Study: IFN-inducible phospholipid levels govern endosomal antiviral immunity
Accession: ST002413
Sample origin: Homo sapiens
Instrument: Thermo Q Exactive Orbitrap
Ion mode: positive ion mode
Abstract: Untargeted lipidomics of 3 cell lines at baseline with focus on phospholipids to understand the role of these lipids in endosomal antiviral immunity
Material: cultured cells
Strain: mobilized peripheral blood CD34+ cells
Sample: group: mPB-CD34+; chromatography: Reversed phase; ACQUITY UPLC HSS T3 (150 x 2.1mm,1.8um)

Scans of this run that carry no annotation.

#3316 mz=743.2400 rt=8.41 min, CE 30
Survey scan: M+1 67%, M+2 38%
59.0613 (100)
407.4937 (17)
451.6591 (16)
134.9491 (14)

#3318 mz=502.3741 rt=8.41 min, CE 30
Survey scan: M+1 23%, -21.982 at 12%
59.0613 (100)
89.0603 (71)
92.0780 (69)
131.0951 (41)
71.0864 (40)
64.9774 (36)

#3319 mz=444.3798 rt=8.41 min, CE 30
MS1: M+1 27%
59.0613 (100)
387.2580 (10)
97.1320 (10)
264.1793 (10)
233.8141 (9)
77.0652 (9)
250.1686 (8)
56.0485 (8)

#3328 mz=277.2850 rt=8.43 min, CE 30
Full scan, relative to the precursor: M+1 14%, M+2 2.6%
146.1540 (100)
98.9759 (93)
149.0235 (88)
116.9861 (49)
176.9828 (39)
132.1383 (35)
177.0428 (26)
57.0708 (22)
112.8960 (20)
158.9727 (18)
134.9963 (17)
176.0224 (16)
158.0123 (15)
194.9927 (15)
195.9887 (14)
159.0075 (12)
153.9667 (12)
114.8932 (10)
177.0178 (9)
135.9566 (8)
114.9824 (8)
195.0535 (8)
147.1579 (7)
175.0636 (7)
193.9961 (7)
175.9851 (7)
150.8168 (7)
117.0225 (5)

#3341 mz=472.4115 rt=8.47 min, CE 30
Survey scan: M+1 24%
59.0613 (100)
142.8171 (20)
118.0576 (19)
100.8677 (18)
184.0090 (18)
58.9639 (18)
51.0334 (16)

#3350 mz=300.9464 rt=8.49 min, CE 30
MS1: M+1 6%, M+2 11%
136.9403 (100)
240.2318 (91)
92.0791 (50)
104.9927 (39)
80.9486 (32)
153.9667 (24)
296.7888 (22)
92.0738 (20)
69.0452 (17)
54.9132 (16)

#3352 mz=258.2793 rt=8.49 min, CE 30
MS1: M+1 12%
98.9759 (100)
116.9863 (41)
176.9829 (28)
158.9725 (19)
158.0125 (13)
134.9965 (13)
177.0432 (12)
258.2793 (10)
176.0229 (9)
175.9858 (8)
140.0017 (7)
256.2635 (7)
114.9830 (7)
177.0183 (6)
117.0224 (5)
194.9924 (5)
177.9807 (5)
135.9572 (5)
96.9222 (4)
153.9670 (4)
195.9897 (3)
80.9485 (3)
159.0329 (3)
58.0660 (3)
225.9963 (3)
157.9752 (2)
132.9937 (2)

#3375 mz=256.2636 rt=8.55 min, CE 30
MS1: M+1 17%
158.0130 (100)
175.9857 (93)
256.2643 (77)
176.0231 (73)
98.9760 (66)
157.9750 (51)
194.9932 (40)
104.9932 (38)
194.0336 (32)
116.9863 (31)
58.0660 (28)
151.8460 (26)
116.9724 (23)
153.9360 (22)
69.9442 (21)
57.0711 (20)
117.0238 (20)

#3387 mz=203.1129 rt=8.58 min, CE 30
177.9799 (100)
149.0235 (100)
176.9834 (94)
98.9757 (88)
118.9674 (85)
163.9683 (56)
181.9783 (52)
116.9859 (50)
114.9829 (50)
57.0708 (44)
119.0192 (40)
153.9671 (37)
135.9565 (36)
141.1022 (34)
159.9700 (30)
133.9909 (27)
120.9656 (27)
62.9826 (26)
158.9725 (26)
119.9788 (25)
201.1600 (24)
179.9775 (22)
132.9668 (22)
178.0563 (20)
160.0452 (20)
177.9658 (17)
78.9527 (17)
196.9071 (14)

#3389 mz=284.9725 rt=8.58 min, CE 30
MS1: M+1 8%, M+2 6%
120.9662 (100)
104.9927 (65)
83.0861 (47)
177.1642 (43)
242.0012 (42)
97.1011 (40)
75.9269 (37)
92.0768 (36)
57.9515 (30)

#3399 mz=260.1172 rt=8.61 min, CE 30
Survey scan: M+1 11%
98.9759 (100)
116.9863 (43)
132.1384 (32)
176.9833 (29)
158.9726 (18)
158.0126 (15)
177.0427 (13)
134.9967 (12)
140.0023 (12)
176.0232 (11)
160.0455 (10)
175.9854 (9)
177.0180 (8)
258.2796 (7)
114.9832 (7)
146.1537 (6)
135.0331 (6)
159.0073 (6)
117.0227 (5)
178.9971 (4)
58.0660 (4)
153.9667 (4)
135.9569 (4)
179.9922 (4)
101.9499 (4)
96.9222 (4)
194.9933 (3)
178.0563 (3)

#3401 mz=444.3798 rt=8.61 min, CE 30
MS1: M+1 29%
59.0614 (100)
165.0952 (12)
353.0249 (12)
348.0474 (11)
57.9485 (11)
116.1121 (10)
56.0598 (9)

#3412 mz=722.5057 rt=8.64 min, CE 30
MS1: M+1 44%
430.6685 (100)
89.0606 (98)
325.8645 (90)
147.0805 (76)
89.9861 (70)
71.0862 (63)

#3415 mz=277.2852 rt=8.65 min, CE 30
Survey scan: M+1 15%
98.9759 (100)
146.1540 (60)
149.0235 (45)
116.9862 (43)
176.9831 (34)
132.1385 (27)
177.0429 (20)
176.0227 (17)
158.9724 (17)
177.0180 (15)
158.0128 (13)
153.9675 (13)
134.9967 (12)
194.9931 (11)
57.0708 (9)
175.9854 (9)
135.9571 (8)
159.0078 (8)
112.8957 (7)
177.9790 (7)
117.0229 (7)
195.9889 (6)
175.0643 (6)
159.0338 (5)
195.0528 (5)
114.9833 (5)
147.1577 (5)
150.0268 (5)

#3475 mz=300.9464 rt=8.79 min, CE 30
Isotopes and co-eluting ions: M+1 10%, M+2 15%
136.9403 (100)
240.2319 (81)
92.0763 (65)
102.0916 (42)
245.9884 (35)
98.9660 (31)

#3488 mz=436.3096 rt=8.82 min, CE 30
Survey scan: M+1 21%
128.9522 (100)
244.2086 (83)
70.9138 (73)

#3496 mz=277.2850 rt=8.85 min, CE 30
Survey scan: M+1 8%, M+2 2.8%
98.9759 (100)
146.1540 (72)
149.0234 (53)
116.9863 (44)
176.9835 (42)
132.1385 (40)
158.9724 (27)
177.0429 (26)
194.9931 (21)
195.9894 (18)
176.0225 (18)
177.0186 (17)
153.9669 (17)
57.0708 (15)
158.0124 (14)
134.9964 (13)
159.0078 (13)
175.9857 (12)
112.8960 (12)
135.9566 (10)
114.9831 (8)
159.0323 (8)
195.0540 (7)
107.9672 (6)
114.8940 (5)
117.0229 (5)
92.0762 (5)
150.0261 (5)

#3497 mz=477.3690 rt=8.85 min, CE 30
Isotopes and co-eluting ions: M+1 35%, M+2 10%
59.0614 (100)
88.1127 (28)
390.8705 (14)
103.8905 (14)
278.1593 (14)

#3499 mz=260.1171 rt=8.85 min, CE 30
98.9759 (100)
116.9861 (51)
176.9829 (33)
132.1382 (31)
158.0123 (17)
158.9723 (16)
134.9967 (15)
160.0453 (15)
177.0435 (12)
140.0020 (10)
114.9830 (8)
176.0228 (7)
177.0182 (7)
177.9796 (6)
175.9851 (6)
194.9926 (5)
146.1541 (5)
258.2799 (5)
195.9895 (5)
117.0224 (5)
178.9600 (5)
96.9223 (4)
159.0323 (4)
179.9941 (4)
135.9567 (4)
104.9927 (4)
153.9671 (4)
135.0331 (4)

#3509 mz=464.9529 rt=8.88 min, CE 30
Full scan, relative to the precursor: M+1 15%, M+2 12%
136.9402 (100)
92.0755 (48)
92.0805 (33)
330.0871 (29)
327.6801 (29)
59.0611 (28)
227.8922 (26)
316.9941 (25)
331.0789 (24)
113.0436 (23)

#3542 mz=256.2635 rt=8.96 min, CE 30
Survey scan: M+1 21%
98.9759 (100)
175.9854 (94)
176.0227 (80)
158.0118 (77)
104.9927 (60)
171.9442 (48)
116.9860 (43)
194.9930 (41)
256.2626 (39)
58.0661 (31)
157.9748 (28)
80.9484 (23)
176.9816 (21)
88.0766 (20)
173.9413 (20)
250.7480 (19)
134.9725 (18)
153.9348 (18)
236.8700 (16)
242.0394 (16)
162.9546 (16)
114.1172 (16)
121.1015 (15)
117.0734 (15)
128.8643 (15)
126.1438 (14)
141.9294 (14)
116.9962 (13)

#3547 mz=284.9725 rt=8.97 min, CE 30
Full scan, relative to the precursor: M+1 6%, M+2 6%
104.9924 (100)
120.9666 (96)
179.1791 (51)
137.1783 (47)
91.0198 (47)
57.0707 (43)
60.9505 (35)

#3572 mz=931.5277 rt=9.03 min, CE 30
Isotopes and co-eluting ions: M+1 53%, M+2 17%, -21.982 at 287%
286.9904 (100)
931.5219 (14)
926.8115 (7)
186.1470 (7)
189.0687 (6)
185.1083 (5)

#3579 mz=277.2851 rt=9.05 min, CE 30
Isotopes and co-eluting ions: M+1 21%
98.9759 (100)
149.0233 (52)
116.9861 (44)
146.1539 (44)
176.9830 (31)
177.0432 (22)
158.9725 (21)
132.1386 (19)
194.9931 (17)
159.0072 (15)
158.0126 (14)
134.9964 (14)
57.0707 (13)
176.0229 (13)
177.0184 (11)
153.9670 (10)
112.8960 (9)
195.9889 (9)
175.9859 (9)
92.0773 (8)
135.9564 (8)
159.0330 (7)
175.0646 (6)
177.9787 (6)
134.9726 (5)
147.1573 (5)
107.9677 (5)
195.0538 (5)

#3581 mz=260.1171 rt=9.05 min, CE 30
98.9758 (100)
116.9862 (38)
176.9831 (28)
132.1383 (28)
158.9722 (17)
158.0129 (15)
160.0456 (11)
134.9967 (11)
140.0018 (10)
177.0434 (8)
177.9803 (8)
177.0182 (8)
176.0231 (7)
114.9830 (7)
175.9848 (6)
146.1539 (6)
135.9564 (6)
117.0224 (5)
258.2781 (5)
104.9927 (5)
179.9921 (5)
153.9668 (5)
101.9504 (4)
195.9891 (4)
157.9746 (4)
178.9588 (4)
96.9221 (4)
194.9929 (4)

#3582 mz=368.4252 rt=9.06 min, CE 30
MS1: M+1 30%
368.4250 (100)
129.0547 (31)
111.0442 (26)
101.0602 (22)
147.0647 (18)
107.9669 (13)
92.0790 (12)
104.9925 (11)
57.0707 (11)
120.9668 (11)
71.0864 (10)
123.1311 (9)
102.1284 (9)
80.9480 (9)
129.1540 (9)

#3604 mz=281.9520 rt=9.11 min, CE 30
98.9759 (100)
149.0231 (66)
104.9926 (52)
116.9863 (45)
179.9930 (27)
176.9828 (25)
177.0184 (22)
158.9724 (21)
159.0074 (21)
101.9502 (20)
134.9963 (19)
177.0432 (17)
249.1850 (17)
57.0707 (16)
98.9870 (13)
195.9901 (12)
120.9662 (12)
267.1952 (12)
153.9665 (11)
109.1017 (11)
202.8483 (9)
150.0269 (9)
114.9836 (8)
80.9487 (8)

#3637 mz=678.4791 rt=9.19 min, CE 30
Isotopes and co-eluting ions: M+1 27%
89.0605 (100)
184.0747 (53)
92.0800 (47)
269.0005 (46)
546.9492 (37)
240.2511 (36)
363.1195 (35)
636.1019 (35)
92.0752 (35)
432.9375 (34)
300.7916 (33)
71.0864 (33)
57.0565 (26)

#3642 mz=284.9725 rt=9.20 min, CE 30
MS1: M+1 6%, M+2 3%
120.9665 (100)
104.9930 (100)
95.0862 (43)
251.1289 (42)
166.1917 (38)
63.9405 (32)

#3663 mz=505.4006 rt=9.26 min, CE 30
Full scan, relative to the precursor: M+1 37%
59.0613 (100)
88.1132 (12)
378.0859 (12)
92.0776 (11)
160.0206 (9)
64.9358 (9)
171.9177 (8)
187.8148 (8)
76.9887 (8)
55.0196 (7)

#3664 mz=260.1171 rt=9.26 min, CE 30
98.9759 (100)
116.9862 (47)
132.1385 (36)
176.9831 (30)
158.9726 (18)
158.0123 (18)
160.0454 (16)
134.9966 (13)
176.0229 (9)
140.0018 (9)
177.0434 (9)
175.9850 (8)
177.0182 (8)
114.9831 (7)
179.9926 (7)
178.9600 (6)
258.2794 (6)
159.0073 (6)
96.9223 (5)
104.9929 (5)
153.9666 (5)
114.9568 (5)
117.0225 (5)
135.9565 (4)
159.0325 (4)
194.9924 (4)
146.1538 (4)
177.9809 (4)

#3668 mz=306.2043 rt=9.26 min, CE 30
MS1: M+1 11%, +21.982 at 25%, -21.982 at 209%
304.2999 (100)
80.9487 (75)
104.9924 (60)
145.8985 (47)

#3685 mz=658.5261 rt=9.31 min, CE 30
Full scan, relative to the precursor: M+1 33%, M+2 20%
92.0767 (100)
109.1012 (67)
111.0443 (59)
413.2882 (51)
110.1387 (43)
172.1611 (42)
139.0148 (37)

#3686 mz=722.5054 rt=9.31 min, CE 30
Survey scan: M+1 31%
89.0604 (100)
92.0793 (82)
377.0869 (67)
153.8862 (66)
320.3448 (65)
609.2012 (65)
199.0594 (65)
519.0005 (60)
584.5238 (59)
331.3503 (59)
496.5800 (57)
166.8380 (57)
55.9461 (46)

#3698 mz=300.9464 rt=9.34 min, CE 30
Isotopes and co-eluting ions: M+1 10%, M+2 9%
136.9404 (100)
240.2319 (100)
80.9485 (40)
195.9896 (36)
269.8009 (34)
220.0617 (33)
164.8887 (30)
102.0912 (29)
95.9431 (28)
69.9041 (23)

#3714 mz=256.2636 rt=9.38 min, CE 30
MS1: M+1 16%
175.9857 (100)
98.9759 (94)
176.0227 (91)
171.9444 (66)
256.2628 (63)
104.9927 (57)
194.9932 (53)
158.0125 (51)
153.9339 (33)
116.9863 (32)
176.9822 (28)
116.9724 (27)
173.9419 (26)
58.0660 (24)
97.9920 (23)
69.0708 (20)
117.0231 (19)
152.9357 (18)
157.9746 (18)
81.0705 (17)
131.9952 (17)
92.0797 (15)
154.9348 (13)

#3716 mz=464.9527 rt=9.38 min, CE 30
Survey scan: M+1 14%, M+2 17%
136.9405 (100)
59.0613 (29)
119.0832 (22)
258.7975 (21)
297.2570 (19)
82.9458 (17)
54.0236 (15)

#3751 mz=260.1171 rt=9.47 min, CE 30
98.9759 (100)
116.9862 (48)
132.1384 (33)
176.9832 (28)
158.0123 (22)
158.9727 (19)
160.0453 (16)
134.9965 (16)
177.0429 (11)
176.0226 (10)
177.0179 (8)
140.0018 (8)
175.9848 (7)
153.9668 (7)
114.9830 (7)
178.9601 (7)
101.9503 (6)
194.9927 (6)
159.0079 (6)
146.1539 (5)
117.0229 (5)
195.9893 (5)
135.9567 (5)
179.9577 (5)
179.9929 (5)
96.9222 (4)
135.0329 (4)
161.0406 (4)

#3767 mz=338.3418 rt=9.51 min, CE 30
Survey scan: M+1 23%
97.1019 (100)
83.0860 (88)
95.0861 (85)
57.0708 (77)
338.3409 (77)
81.0707 (73)
69.0706 (67)
71.0862 (58)
109.1017 (53)
80.9487 (52)
111.1174 (45)
125.0970 (38)
93.0705 (36)
104.9924 (35)
97.0654 (35)
114.0915 (35)
85.1020 (32)
194.1340 (30)
59.0612 (30)
245.8854 (29)
111.0807 (29)
68.0448 (26)

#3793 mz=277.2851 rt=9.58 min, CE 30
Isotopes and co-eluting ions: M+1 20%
98.9759 (100)
146.1539 (50)
116.9862 (44)
176.9830 (39)
149.0233 (34)
194.9926 (23)
158.9722 (21)
177.0429 (19)
195.9891 (18)
177.0180 (17)
176.0237 (17)
158.0119 (15)
132.1384 (14)
57.0708 (13)
153.9672 (13)
159.0074 (11)
175.9850 (10)
177.9790 (9)
193.9959 (9)
134.9966 (8)
135.9566 (8)
112.8960 (8)
117.0227 (8)
107.9672 (7)
114.9828 (7)
159.0323 (7)
175.0635 (5)
195.0274 (4)

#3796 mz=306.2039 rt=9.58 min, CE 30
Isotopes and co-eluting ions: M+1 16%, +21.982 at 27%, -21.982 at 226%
304.2986 (100)
104.9926 (74)
59.0612 (58)
107.9677 (44)
148.0172 (42)

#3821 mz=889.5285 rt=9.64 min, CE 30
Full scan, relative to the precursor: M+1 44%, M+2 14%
621.4840 (100)
146.9818 (80)
86.0970 (60)
92.0762 (58)
622.4884 (45)
130.8263 (41)
483.9070 (34)
284.3040 (32)
200.2390 (32)
88.0654 (30)
157.9773 (30)

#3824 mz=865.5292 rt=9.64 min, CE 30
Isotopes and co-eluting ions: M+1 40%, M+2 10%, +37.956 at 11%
146.9815 (100)
86.0971 (48)
597.4835 (40)
721.4803 (28)
85.0539 (23)
515.1786 (23)
117.9717 (22)
166.0845 (21)
300.0214 (21)
80.0893 (21)
618.1128 (21)
105.0802 (20)

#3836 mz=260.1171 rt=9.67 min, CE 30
98.9758 (100)
116.9862 (41)
176.9828 (30)
132.1384 (25)
158.0125 (16)
160.0454 (15)
158.9723 (15)
134.9966 (15)
176.0229 (9)
140.0016 (9)
177.0434 (9)
114.9829 (9)
175.9853 (8)
177.0180 (8)
179.9926 (8)
96.9224 (8)
101.9503 (6)
135.9563 (6)
178.9593 (6)
117.0225 (6)
194.9929 (6)
258.2786 (6)
153.9667 (5)
195.9897 (5)
179.9570 (5)
177.9798 (4)
178.9975 (4)
161.0402 (4)

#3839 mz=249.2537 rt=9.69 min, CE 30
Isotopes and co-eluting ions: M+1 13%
132.1384 (100)
118.1229 (38)
133.1419 (8)
119.1263 (3)
90.0920 (3)

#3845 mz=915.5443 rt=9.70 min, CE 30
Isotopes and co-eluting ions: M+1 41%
146.9816 (100)
647.5010 (71)
771.4930 (58)
648.5070 (44)
830.5640 (37)
86.0969 (32)
611.2728 (31)
410.4202 (27)
226.0747 (26)
352.9307 (25)
297.7731 (25)
874.5071 (24)
83.0208 (24)
381.2412 (23)
127.9540 (21)

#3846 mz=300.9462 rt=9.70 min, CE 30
136.9400 (100)
240.2322 (41)
92.0786 (25)
271.9450 (14)
216.2071 (14)
135.9565 (14)
145.9434 (13)
170.7945 (12)
147.9140 (12)

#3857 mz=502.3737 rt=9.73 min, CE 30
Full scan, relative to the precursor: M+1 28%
59.0612 (100)
102.1288 (80)
89.0600 (60)
133.0862 (58)
88.1126 (54)
69.0816 (53)
71.0862 (44)
120.0977 (43)
85.1018 (43)
104.9926 (41)
102.9895 (38)

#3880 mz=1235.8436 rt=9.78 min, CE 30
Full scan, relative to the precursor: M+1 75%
92.0749 (100)
92.0803 (89)
311.1010 (62)
163.8199 (58)
131.0702 (46)

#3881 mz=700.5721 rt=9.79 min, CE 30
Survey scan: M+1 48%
184.0733 (100)
537.4846 (69)
185.0807 (56)
59.0613 (55)
111.0444 (50)
579.1756 (49)
221.2735 (46)
79.0881 (44)
71.0861 (39)
69.8960 (38)

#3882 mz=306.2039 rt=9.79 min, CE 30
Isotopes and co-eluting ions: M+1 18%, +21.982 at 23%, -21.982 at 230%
304.2985 (100)
261.1053 (45)
270.0761 (40)
66.9674 (36)
